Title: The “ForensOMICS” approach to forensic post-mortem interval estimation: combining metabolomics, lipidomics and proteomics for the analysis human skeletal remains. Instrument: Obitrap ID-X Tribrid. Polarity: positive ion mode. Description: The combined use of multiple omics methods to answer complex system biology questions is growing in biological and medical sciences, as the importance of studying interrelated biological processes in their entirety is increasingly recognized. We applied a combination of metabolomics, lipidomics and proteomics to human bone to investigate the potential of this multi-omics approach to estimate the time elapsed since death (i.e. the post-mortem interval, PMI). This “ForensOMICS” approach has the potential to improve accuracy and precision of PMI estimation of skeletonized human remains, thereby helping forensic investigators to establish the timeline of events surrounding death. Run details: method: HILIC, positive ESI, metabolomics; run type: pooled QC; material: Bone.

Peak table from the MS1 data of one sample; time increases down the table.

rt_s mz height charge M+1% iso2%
267 238.043 3.7e5 1 9 41
267 267.004 1.4e5 - - -
267 238.058 7.9e4 - - -
267 239.033 6.3e4 - - -
267 221.016 8.3e4 - - -
268 183.076 2.1e5 - - -
268 482.019 1.2e5 - - -
268 128.081 9.7e4 - - -
268 155.081 7.0e4 - - -
268 269.002 6.4e4 - - -
268 200.102 2.3e5 - - -
268 286.175 6.0e4 - - -
268 456.244 5.6e4 - - -
269 173.459 1.5e5 - - -
271 293.121 3.9e5 1 15 -
271 271.139 2.9e5 1 11 -
271 254.113 2.9e5 1 14 -
271 329.192 1.3e5 - - -
271 342.212 1.2e5 - - -
271 197.091 9.6e4 - - -
271 316.197 9.2e4 - - -
271 438.297 8.7e4 - - -
271 170.080 8.4e4 - - -
271 494.321 7.1e4 - - -
271 109.076 5.7e4 - - -
271 146.092 8.9e4 - - -
272 143.081 9.7e4 - - -
272 203.138 9.4e4 - - -
273 181.144 1.2e5 - - -
273 482.359 1.0e5 - - -
273 182.089 7.9e4 - - -
273 302.195 6.0e4 - - -
275 187.143 2.2e5 1 12 -
275 329.181 1.1e5 - - -
275 201.159 6.3e4 - - -
275 312.154 6.3e4 - - -
275 114.102 6.0e4 - - -
276 195.160 1.5e5 - - -
276 126.055 4.1e5 - - -
276 242.149 8.5e4 - - -
276 118.122 5.2e4 - - -
277 144.113 1.8e5 - - -
278 244.128 9.4e4 - - -
278 351.163 8.1e4 - - -
278 622.439 7.8e4 - - -
278 400.218 7.8e4 - - -
278 281.121 6.4e4 - - -
279 880.111 1.4e5 - - -
279 493.649 1.4e5 - - -
279 643.906 1.3e5 - - -
279 266.110 1.2e5 - - -
279 422.200 9.1e4 - - -
279 841.521 8.8e4 - - -
279 597.749 6.4e4 - - -
279 397.207 6.3e4 - - -
279 307.137 6.3e4 - - -
279 285.155 5.2e4 - - -
279 585.334 5.1e4 - - -
280 181.058 5.3e4 - - -
280 284.160 5.4e4 - - -
281 170.128 2.0e5 - - -
282 365.143 8.8e4 - - -
282 159.076 6.4e4 - - -
282 254.053 6.4e4 - - -
282 343.161 5.6e4 - - -
283 216.097 2.0e5 - - -
283 377.143 1.4e5 - - -
283 199.071 1.3e5 - - -
283 339.165 6.6e4 - - -
283 141.102 5.2e4 - - -
283 355.161 1.6e5 1 22 -
283 292.126 5.6e4 - - -
284 170.092 6.4e4 - - -
284 378.175 5.4e4 - - -
285 325.232 1.8e5 - - -
285 363.165 9.4e4 - - -
285 260.221 9.0e4 - - -
285 371.192 6.4e4 - - -
285 356.192 6.3e4 - - -
286 136.061 2.1e5 - - -
286 329.192 9.3e4 - - -
287 581.701 1.3e5 - - -
287 820.010 9.2e4 - - -
287 611.386 7.9e4 - - -
287 174.148 7.4e4 - - -
287 201.134 6.7e4 - - -
287 309.095 6.6e4 - - -
287 287.232 6.0e4 - - -
287 550.919 5.8e4 - - -
287 492.244 3.2e5 1 23 -
287 149.070 2.1e5 - - -
287 271.139 1.9e5 - - -
287 226.118 1.2e5 - - -
287 183.076 1.1e5 - - -
287 316.197 6.8e4 - - -
287 651.119 6.3e4 3 150 -
287 863.534 5.2e4 - - -
287 345.176 5.1e4 - - -
288 860.664 2.5e5 1 46 -
288 173.460 2.3e5 - - -
288 778.044 2.2e5 - - -
288 130.097 2.1e5 - - -
288 800.057 2.0e5 - - -
288 194.128 1.7e5 - - -
288 270.144 1.4e5 - - -
288 567.360 1.3e5 - - -
288 442.229 1.1e5 - - -
288 494.318 1.1e5 - - -
288 841.521 9.9e4 - - -
288 622.439 8.7e4 - - -
288 379.161 8.4e4 - - -
288 226.068 8.2e4 - - -
288 688.433 7.8e4 - - -
288 625.727 7.6e4 - - -
288 833.637 7.2e4 - - -
288 886.049 7.2e4 - - -
288 888.108 6.8e4 - - -
288 612.424 6.8e4 - - -
288 205.096 6.6e4 - - -
288 564.070 6.3e4 - - -
288 344.192 5.5e4 - - -
288 492.376 5.3e4 - - -
291 129.085 3.6e5 1 10 -
291 351.163 2.3e5 1 19 -
291 173.460 1.5e5 - - -
291 166.072 7.1e4 - - -
291 192.112 6.6e4 - - -
292 312.154 2.2e5 1 13 -
292 311.170 1.8e5 - - -
292 111.055 1.3e5 - - -
292 129.078 1.1e5 - - -
292 593.086 1.1e5 - - -
292 245.160 9.4e4 - - -
292 145.133 8.6e4 - - -
292 553.019 8.1e4 - - -
292 468.244 7.0e4 - - -
292 295.137 7.0e4 - - -
292 256.128 6.7e4 - - -
292 784.487 6.6e4 - - -
292 611.720 6.2e4 - - -
292 668.981 6.0e4 - - -
292 105.065 5.6e4 - - -
292 582.369 5.5e4 - - -
292 412.218 5.5e4 - - -
292 864.036 5.2e4 - - -
294 292.174 1.0e5 - - -
295 267.105 3.9e5 - - -
295 252.095 2.3e5 - - -
295 212.102 2.0e5 - - -
295 644.407 1.1e5 - - -
295 553.723 1.0e5 - - -
295 199.107 9.9e4 - - -
295 330.165 8.9e4 - - -
295 241.129 8.3e4 - - -
295 538.344 8.2e4 - - -
295 213.086 8.2e4 - - -
295 815.075 8.1e4 - - -
295 230.113 8.1e4 - - -
295 183.112 6.4e4 - - -
295 185.091 6.1e4 - - -
297 520.331 4.0e5 - - -
297 344.227 3.1e5 - - -
297 813.571 3.1e5 - - -
297 171.123 2.4e5 - - -
297 228.097 2.2e5 - - -
297 537.675 2.0e5 - - -
297 174.123 1.9e5 - - -
297 218.138 1.9e5 - - -
297 799.555 1.8e5 - - -
297 279.169 1.8e5 1 18 -
297 624.454 1.6e5 - - -
297 558.416 1.4e5 - - -
297 104.107 1.4e5 - - -
297 797.495 1.4e5 2 91 -
297 709.945 1.4e5 2 68 -
297 508.659 1.4e5 - - -
297 433.283 1.3e5 - - -
297 477.309 1.2e5 - - -
297 533.339 1.1e5 - - -
297 555.352 1.1e5 - - -
297 901.622 1.0e5 1 51 -
297 744.581 9.7e4 - - -
297 524.707 9.6e4 - - -
297 245.124 9.2e4 - - -
297 700.555 8.8e4 - - -
297 136.086 8.8e4 - - -
297 524.450 8.8e4 - - -
297 496.419 8.5e4 - - -
297 192.138 8.3e4 - - -
297 245.185 8.1e4 - - -
297 776.484 7.5e4 - - -
297 646.969 7.1e4 - - -
297 735.020 6.9e4 - - -
297 139.086 6.5e4 - - -
297 653.411 6.3e4 - - -
297 887.606 6.3e4 - - -
297 469.862 6.2e4 - - -
297 268.109 6.2e4 - - -
297 683.498 5.9e4 - - -
297 602.942 5.7e4 - - -
297 284.206 5.4e4 - - -
297 305.302 5.1e4 - - -
297 534.719 5.1e4 - - -
297 287.162 9.0e4 - - -
297 222.019 7.0e4 - - -
297 885.547 5.5e4 2 61 -
298 389.102 1.4e5 - - -
298 572.157 8.6e4 - - -
298 453.784 6.7e4 - - -
299 534.219 5.5e4 - - -
299 385.171 5.1e4 - - -
299 564.357 3.3e5 - - -
299 326.377 2.8e5 - - -
299 948.716 2.3e5 - - -
299 792.560 2.2e5 - - -
299 687.932 1.9e5 - - -
299 753.469 1.8e5 2 89 -
299 814.574 1.7e5 - - -
299 728.586 1.6e5 - - -
299 964.711 1.6e5 1 43 -
299 756.532 1.5e5 - - -
299 640.534 1.5e5 - - -
299 876.659 1.4e5 - - -
299 905.693 1.4e5 - - -
299 920.685 1.3e5 - - -
299 242.116 1.3e5 - - -
299 491.875 1.2e5 - - -
299 521.334 1.2e5 - - -
299 727.023 1.1e5 - - -
299 305.156 1.1e5 - - -
299 844.082 1.1e5 - - -
299 393.209 9.6e4 - - -
299 612.502 9.2e4 - - -
299 339.165 9.1e4 - - -
299 880.612 9.1e4 - - -
299 817.641 8.6e4 - - -
299 131.081 8.4e4 - - -
299 680.478 8.4e4 - - -
299 512.414 8.4e4 - - -
299 607.762 7.7e4 - - -
299 804.486 6.9e4 - - -
299 332.330 6.5e4 - - -
299 482.323 6.4e4 - - -
299 892.539 5.9e4 - - -
299 467.802 5.5e4 - - -
299 597.511 5.4e4 - - -
303 297.155 1.3e5 - - -
303 467.300 9.0e4 - - -
303 527.903 3.8e5 2 37 -
303 733.516 3.7e5 2 96 -
303 145.097 3.0e5 - - -
303 835.584 3.0e5 1 50 -
303 616.456 2.9e5 - - -
303 756.030 2.7e5 - - -
303 563.401 2.7e5 - - -
303 770.548 2.7e5 - - -
303 572.430 2.6e5 - - -
303 491.373 2.4e5 - - -
303 687.430 2.3e5 1 24 -
303 608.383 2.2e5 - - -
303 513.887 2.2e5 - - -
303 548.392 2.1e5 - - -
303 173.459 1.9e5 - - -
303 522.999 1.9e5 3 76 -
303 534.051 1.8e5 - - -
303 621.892 1.8e5 - - -
303 690.493 1.7e5 - - -
303 270.144 1.6e5 - - -
303 143.117 1.6e5 - - -
303 684.560 1.3e5 - - -
303 539.382 1.3e5 - - -
303 682.997 1.3e5 - - -
303 819.508 1.3e5 - - -
303 621.768 1.3e5 - - -
303 721.505 1.2e5 1 59 -
303 482.404 1.2e5 - - -
303 749.036 1.2e5 - - -
303 636.444 1.2e5 - - -
303 508.456 1.2e5 - - -
303 593.086 1.2e5 - - -
303 568.733 1.1e5 - - -
303 319.137 9.9e4 - - -
303 554.392 9.8e4 - - -
303 355.208 9.7e4 - - -
303 582.035 9.5e4 - - -
303 570.456 9.2e4 - - -
303 611.386 9.1e4 - - -
303 565.359 9.0e4 - - -
303 793.062 8.5e4 - - -
303 508.993 8.5e4 - - -
303 292.126 8.3e4 - - -
303 666.420 8.3e4 - - -
303 572.932 8.2e4 - - -
303 888.109 7.9e4 - - -
303 598.084 7.8e4 - - -
303 400.218 7.5e4 - - -
303 328.196 7.5e4 - - -
303 640.401 7.4e4 - - -
303 257.112 7.3e4 - - -
303 345.231 7.0e4 - - -
303 179.117 6.9e4 - - -
303 708.510 6.6e4 - - -
303 141.102 6.2e4 - - -
303 285.155 5.9e4 - - -
303 383.192 5.8e4 - - -
303 152.081 5.7e4 - - -
303 627.100 5.7e4 - - -
303 680.804 5.5e4 - - -
303 822.571 5.4e4 - - -
303 342.212 5.4e4 - - -
303 665.795 5.4e4 - - -
303 129.102 5.3e4 - - -
303 420.404 5.2e4 - - -
303 749.537 5.2e4 - - -
305 857.596 2.6e5 2 85 -
305 772.612 1.8e5 1 61 -
305 621.391 1.8e5 1 37 -
305 539.048 1.5e5 - - -
305 427.229 1.5e5 - - -
305 822.069 1.3e5 - - -
305 438.378 1.3e5 - - -
305 449.211 1.2e5 - - -
305 625.727 1.0e5 3 76 -
305 422.200 1.0e5 - - -
305 445.287 9.1e4 2 80 -
305 866.096 8.8e4 - - -
305 612.424 8.3e4 3 88 -
305 800.558 7.9e4 2 85 -
305 160.108 7.4e4 - - -
305 533.841 7.2e4 - - -
305 666.129 7.1e4 - - -
305 555.853 7.0e4 - - -
305 540.446 5.9e4 - - -
305 760.461 5.8e4 - - -
305 539.717 5.7e4 - - -
305 583.743 5.6e4 - - -
306 638.470 3.6e5 - - -
306 712.005 3.6e5 2 53 -
306 748.535 3.4e5 - - -
306 814.072 3.2e5 - - -
306 478.190 3.0e5 1 15 -
306 665.417 3.0e5 2 56 -
306 646.467 2.4e5 - - -
306 514.226 2.3e5 1 33 -
306 483.375 2.1e5 2 49 -
306 578.077 2.0e5 - - -
306 652.409 1.9e5 - - -
306 456.208 1.9e5 1 35 -
306 592.752 1.9e5 - - -
306 731.958 1.9e5 2 48 -
306 550.418 1.8e5 - - -
306 508.324 1.6e5 - - -
306 567.025 1.6e5 - - -
306 775.984 1.5e5 - - -
306 577.365 1.5e5 2 75 -
306 538.009 1.4e5 - - -
306 660.984 1.4e5 - - -
306 705.010 1.2e5 - - -
306 788.607 1.1e5 - - -
306 506.391 1.1e5 - - -
306 568.399 1.1e5 - - -
306 923.636 1.1e5 - - -
306 389.257 1.1e5 - - -
306 638.971 1.1e5 - - -
306 523.668 9.8e4 - - -
306 363.163 9.7e4 - - -
306 594.945 9.7e4 - - -
306 622.440 9.4e4 - - -
306 394.352 9.0e4 - - -
306 325.150 8.8e4 - - -
306 475.217 8.6e4 - - -
306 946.151 7.8e4 - - -
306 567.694 7.8e4 - - -
306 597.045 7.5e4 - - -
306 480.425 7.1e4 - - -
306 837.088 6.8e4 - - -
306 887.606 6.4e4 - - -
306 864.036 6.3e4 - - -
306 641.537 6.2e4 - - -
306 356.192 5.8e4 - - -
306 423.776 5.7e4 - - -
306 519.041 5.5e4 - - -
306 528.905 5.5e4 - - -
306 745.584 5.4e4 - - -
306 651.788 5.4e4 - - -
306 624.956 5.4e4 - - -
307 295.065 3.1e5 1 16 -
307 138.042 2.6e5 - - -
307 175.001 8.1e4 - - -
307 637.112 5.7e4 - - -
307 267.144 7.1e4 - - -
307 273.083 5.2e4 - - -
308 181.009 1.3e5 - - -
308 250.104 7.3e4 - - -
308 341.181 6.0e4 - - -
309 115.063 1.5e5 - - -
310 272.086 1.0e5 - - -
310 534.386 8.2e4 - - -
310 666.465 7.9e4 - - -
310 295.226 5.5e4 - - -
